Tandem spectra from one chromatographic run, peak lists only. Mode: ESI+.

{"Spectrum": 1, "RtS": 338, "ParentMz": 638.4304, "ms2": [[88.1132, 2], [223.0520, 3], [271.2041, 2], [279.1097, 2], [327.0760, 13], [335.1758, 3], [383.1418, 26], [427.3721, 2], [439.2015, 75], [453.1265, 3], [495.2626, 48], [509.1846, 13], [551.3288, 100], [565.2529, 10], [568.3587, 9], [621.3105, 70], [638.4291, 8]]}

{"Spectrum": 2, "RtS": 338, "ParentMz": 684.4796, "ms2": [[119.0862, 13], [223.0511, 5], [271.2043, 3], [279.1204, 4], [327.0782, 9], [335.1765, 4], [383.1411, 14], [439.2056, 43], [453.1200, 5], [495.2650, 32], [509.1869, 29], [551.3262, 83], [565.2465, 16], [568.3540, 6], [621.3063, 100], [638.3353, 16], [638.4257, 10], [667.4498, 19], [684.4841, 13]]}

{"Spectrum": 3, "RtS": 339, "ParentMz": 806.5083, "ms2": [[184.0731, 45], [185.0758, 4], [780.5537, 100]]}

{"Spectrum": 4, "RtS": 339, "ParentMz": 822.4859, "ms2": [[184.0730, 11], [780.5527, 19], [806.5445, 100], [822.4810, 55]]}

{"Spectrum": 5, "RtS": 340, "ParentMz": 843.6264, "ms2": [[59.0633, 13], [184.0732, 26], [830.5701, 100]]}

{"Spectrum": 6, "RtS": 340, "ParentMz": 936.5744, "ms2": [[751.5655, 30], [830.5691, 18], [843.5819, 100], [878.5699, 11], [936.5764, 36]]}

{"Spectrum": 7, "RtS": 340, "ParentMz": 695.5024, "ms2": [[119.0847, 1], [129.0709, 1], [131.0873, 2], [133.1009, 2], [143.0859, 1], [145.1007, 2], [147.1167, 1], [157.1012, 1], [161.1313, 2], [173.0977, 1], [175.1476, 1], [185.1353, 1], [187.1113, 1], [188.1196, 1], [203.1424, 15], [219.1744, 39], [580.5312, 4], [693.2943, 1], [695.5032, 100]]}

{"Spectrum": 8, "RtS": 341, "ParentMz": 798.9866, "ms2": [[184.0733, 8], [219.1742, 57], [589.5175, 2], [599.5085, 9], [649.5184, 3], [719.4575, 2], [730.5447, 8], [756.5494, 100], [778.5427, 20], [778.6204, 4], [784.5523, 59]]}

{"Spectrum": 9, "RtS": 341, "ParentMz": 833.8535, "ms2": [[184.0740, 22], [185.0778, 7], [186.0769, 5], [219.1739, 40], [589.5139, 2], [599.5001, 9], [599.5278, 2], [649.5322, 3], [718.5955, 3], [719.4789, 2], [730.5425, 8], [756.5551, 100], [778.5298, 15], [778.5675, 7], [778.6135, 3], [784.4978, 21], [784.5288, 8], [784.5664, 38]]}

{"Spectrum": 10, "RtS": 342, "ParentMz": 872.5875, "ms2": [[184.0734, 3], [717.4831, 24], [815.4633, 9], [854.5700, 35], [858.5076, 100], [872.5881, 12]]}

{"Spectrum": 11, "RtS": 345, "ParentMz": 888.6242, "ms2": [[184.0732, 21], [703.5591, 10], [782.5632, 6], [792.5556, 89], [830.5716, 100], [888.6127, 36]]}

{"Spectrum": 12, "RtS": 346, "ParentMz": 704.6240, "ms2": [[86.0980, 3], [125.0003, 8], [184.0734, 100], [184.8569, 7], [184.9624, 6], [185.0755, 50], [503.4984, 2], [686.5688, 23], [702.3375, 10]]}

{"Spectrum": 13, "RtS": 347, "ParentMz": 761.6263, "ms2": [[184.0736, 27], [703.5748, 100], [761.6251, 16]]}

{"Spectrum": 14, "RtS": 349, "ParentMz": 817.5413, "ms2": [[219.1744, 10], [385.2740, 6], [627.5310, 20], [647.5031, 2], [671.5044, 100], [688.4045, 2], [812.5247, 92], [817.5472, 24]]}

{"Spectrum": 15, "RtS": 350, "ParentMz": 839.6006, "ms2": [[651.5341, 10], [652.5380, 13], [653.5417, 11], [654.5436, 42], [697.5191, 9], [698.5205, 100]]}

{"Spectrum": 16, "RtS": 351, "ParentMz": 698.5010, "ms2": [[341.3066, 9], [342.3091, 8], [413.3283, 3], [547.4024, 3], [577.5206, 45], [628.5389, 100], [681.4777, 4]]}

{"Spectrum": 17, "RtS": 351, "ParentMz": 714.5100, "ms2": [[184.0754, 3], [341.3082, 5], [342.3093, 6], [413.3205, 2], [529.3801, 2], [547.4005, 5], [573.4860, 29], [577.5172, 46], [628.5392, 100], [681.4778, 7], [698.5176, 20], [714.5063, 33]]}

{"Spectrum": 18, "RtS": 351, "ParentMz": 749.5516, "ms2": [[184.0734, 3], [573.4890, 20], [577.5193, 100], [628.5382, 35], [681.4755, 2], [698.5170, 7], [714.5122, 18]]}

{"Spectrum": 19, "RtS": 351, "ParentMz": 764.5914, "ms2": [[184.0733, 17], [573.4857, 3], [577.5189, 24], [579.5272, 3], [623.4980, 7], [628.5377, 5], [706.5370, 100], [714.5148, 2], [764.5828, 29]]}

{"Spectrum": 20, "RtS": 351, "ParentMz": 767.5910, "ms2": [[184.0736, 2], [577.5190, 13], [578.5211, 100], [706.5407, 14], [709.5451, 2], [750.5345, 12], [764.5781, 3]]}

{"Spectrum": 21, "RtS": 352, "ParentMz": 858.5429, "ms2": [[184.0738, 78], [185.0768, 14], [186.0785, 5], [207.9985, 8], [651.5344, 5], [673.5192, 13], [771.4920, 4], [806.5699, 100], [855.8510, 5]]}

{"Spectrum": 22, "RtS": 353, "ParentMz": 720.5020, "ms2": [[341.3055, 12], [627.5358, 100], [720.4993, 11]]}

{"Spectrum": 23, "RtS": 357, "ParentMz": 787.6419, "ms2": [[124.9999, 4], [184.0728, 100], [496.3348, 2], [729.5889, 29], [732.5541, 75]]}

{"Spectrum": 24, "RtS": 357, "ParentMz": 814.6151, "ms2": [[184.0727, 3], [341.3038, 4], [342.3074, 6], [343.3113, 3], [627.5330, 14], [628.5367, 18], [629.5397, 100], [673.5175, 29], [729.5872, 9], [732.5496, 7], [756.5524, 5], [787.5122, 2], [787.6137, 2]]}

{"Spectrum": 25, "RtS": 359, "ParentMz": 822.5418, "ms2": [[184.0732, 57], [313.2722, 3], [597.4875, 36], [681.5242, 3], [734.5625, 100], [738.5065, 48]]}

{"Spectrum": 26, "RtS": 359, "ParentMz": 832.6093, "ms2": [[184.0740, 61], [597.4913, 5], [734.5606, 18], [738.5149, 5], [822.6044, 100]]}

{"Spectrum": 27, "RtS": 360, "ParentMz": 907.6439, "ms2": [[184.0733, 98], [185.0764, 10], [649.5168, 12], [806.5696, 39], [807.5778, 15], [822.6064, 11], [832.5881, 98], [834.5884, 100], [904.7093, 4]]}

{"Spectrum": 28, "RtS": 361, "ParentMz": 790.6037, "ms2": [[184.0725, 22], [369.3505, 5], [404.3886, 2], [549.4898, 4], [565.5192, 6], [571.4679, 11], [603.5330, 3], [604.5408, 3], [605.5406, 18], [649.5151, 21], [695.4605, 14], [705.5883, 40], [732.5533, 100], [754.5344, 86]]}

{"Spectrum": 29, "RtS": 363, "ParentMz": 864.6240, "ms2": [[184.0731, 11], [385.2735, 3], [645.4829, 5], [723.5320, 87], [769.4783, 5], [806.5668, 100], [828.5531, 14]]}

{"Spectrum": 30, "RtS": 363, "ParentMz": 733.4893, "ms2": [[125.0003, 4], [184.0735, 100], [185.0759, 35], [497.3413, 2], [681.4754, 19], [698.5032, 10], [731.2209, 9]]}

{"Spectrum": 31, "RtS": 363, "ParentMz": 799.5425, "ms2": [[124.9995, 3], [184.0738, 98], [185.0764, 22], [627.5360, 6], [733.5619, 100]]}

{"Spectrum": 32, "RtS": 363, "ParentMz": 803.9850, "ms2": [[184.0736, 32], [185.0770, 6], [341.3078, 3], [627.5336, 18], [733.5604, 100], [799.5855, 3]]}

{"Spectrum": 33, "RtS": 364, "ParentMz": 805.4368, "ms2": [[184.0737, 29], [185.0769, 2], [341.3080, 3], [627.5425, 18], [733.5577, 100], [739.5747, 3], [799.5756, 4]]}

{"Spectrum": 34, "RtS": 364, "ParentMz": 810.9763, "ms2": [[125.0011, 2], [184.0736, 100], [185.0768, 40], [186.0784, 29], [187.0822, 5], [625.5159, 3], [626.5280, 2], [807.0026, 2], [808.5729, 3]]}

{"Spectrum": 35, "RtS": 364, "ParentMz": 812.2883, "ms2": [[341.3069, 11], [627.5354, 100], [809.5833, 6], [810.5862, 3]]}

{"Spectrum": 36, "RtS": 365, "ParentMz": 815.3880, "ms2": [[184.0741, 3], [341.3071, 8], [627.5377, 56], [628.5388, 3], [629.5449, 3], [630.5507, 19], [673.5195, 7], [674.5244, 100], [732.5554, 3], [806.5721, 13], [807.5744, 7], [812.5488, 24]]}

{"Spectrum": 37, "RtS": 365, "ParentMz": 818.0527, "ms2": [[184.0750, 5], [627.5389, 4], [628.5410, 6], [629.5477, 8], [630.5528, 18], [673.5200, 6], [674.5252, 100], [732.5562, 3], [806.5736, 19], [807.5784, 13], [812.5472, 2], [815.5476, 95]]}

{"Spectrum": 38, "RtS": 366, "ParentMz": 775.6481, "ms2": [[184.0729, 41], [362.2475, 3], [364.2579, 6], [383.2574, 15], [385.2724, 7], [605.4927, 6], [717.5862, 100], [732.5522, 53], [746.5120, 54], [775.6402, 14]]}

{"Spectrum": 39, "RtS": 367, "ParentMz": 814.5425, "ms2": [[184.0732, 9], [627.5345, 4], [628.5369, 4], [629.5469, 100], [673.5188, 27], [782.5704, 16], [814.5511, 96]]}

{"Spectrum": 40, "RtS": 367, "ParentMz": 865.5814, "ms2": [[629.5491, 16], [673.5170, 5], [723.5326, 7], [724.5364, 100], [782.5676, 3], [807.5699, 12], [814.5530, 11]]}

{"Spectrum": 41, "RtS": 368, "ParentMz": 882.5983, "ms2": [[184.0729, 17], [697.5162, 2], [723.5322, 3], [724.5391, 42], [782.5692, 3], [807.5724, 4], [865.5596, 32], [882.6000, 100]]}

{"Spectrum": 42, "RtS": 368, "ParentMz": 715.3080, "ms2": [[184.0732, 3], [252.2696, 5], [264.2688, 63], [282.2837, 6], [490.5067, 3], [502.4987, 10], [504.5138, 2], [520.5092, 48], [538.5229, 5], [682.5596, 100], [683.4799, 9], [700.5040, 3], [700.5739, 36]]}

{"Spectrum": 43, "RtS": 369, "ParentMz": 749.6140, "ms2": [[184.0730, 42], [556.5071, 16], [608.5040, 2], [680.5056, 25], [720.5565, 100], [739.5715, 73], [749.6129, 55]]}

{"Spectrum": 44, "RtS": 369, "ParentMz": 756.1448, "ms2": [[184.0732, 53], [556.5009, 9], [556.5227, 4], [608.5240, 3], [680.5010, 21], [720.5536, 100], [720.6299, 3], [739.5692, 73], [749.5264, 5], [749.6107, 97]]}

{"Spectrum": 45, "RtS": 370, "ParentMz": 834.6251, "ms2": [[184.0735, 100], [185.0766, 17], [186.0780, 7], [831.9334, 5], [832.5884, 72]]}

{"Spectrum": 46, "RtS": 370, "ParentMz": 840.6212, "ms2": [[184.0736, 28], [185.0768, 4], [655.5569, 8], [699.5349, 17], [782.5697, 78], [834.5950, 100]]}

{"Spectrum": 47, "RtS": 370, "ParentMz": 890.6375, "ms2": [[184.0736, 20], [655.5557, 6], [671.5040, 10], [699.5389, 16], [782.5735, 72], [795.4984, 7], [832.5887, 100], [834.5929, 33], [840.5597, 31], [854.5698, 54], [890.6346, 24]]}

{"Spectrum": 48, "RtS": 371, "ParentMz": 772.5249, "ms2": [[184.0733, 10], [185.0770, 3], [359.2592, 24], [364.2600, 12], [385.2744, 34], [388.2625, 16], [508.2797, 2], [581.4958, 9], [631.5103, 10], [722.5405, 100], [772.5295, 92]]}

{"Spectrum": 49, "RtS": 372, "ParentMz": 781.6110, "ms2": [[146.9814, 3], [184.0730, 11], [359.2589, 3], [385.2747, 35], [388.2634, 15], [508.2824, 2], [576.5149, 3], [581.4920, 2], [592.5359, 3], [597.4786, 2], [598.4885, 12], [631.5104, 12], [652.5377, 30], [722.5179, 59], [758.5654, 3], [764.5327, 4], [772.5295, 100]]}

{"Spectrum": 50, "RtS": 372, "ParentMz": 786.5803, "ms2": [[164.0081, 9], [184.0730, 36], [185.0765, 11], [186.0771, 7], [385.2743, 3], [598.4893, 9], [623.4995, 16], [645.4841, 92], [652.5397, 17], [663.4950, 5], [722.4897, 19], [743.4606, 60], [772.5272, 25], [781.5571, 100], [782.5693, 16]]}

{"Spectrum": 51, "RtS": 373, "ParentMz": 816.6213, "ms2": [[184.0736, 14], [631.5571, 9], [651.5240, 5], [675.5334, 6], [758.5697, 100], [786.5042, 5], [792.5534, 9], [816.6132, 28]]}

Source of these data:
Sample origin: Mus musculus
Sample: material: retinal tissue; genotype: Abca1/Abcg1 double knockout, cone specific; time: 1 year old
Data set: Metabolomics Workbench ST000682 - GNPS - Retinal tissue knockout to study efflux of cholesterol (AGCA1/G1 double KO - TY and LysM cre) - part II
MassIVE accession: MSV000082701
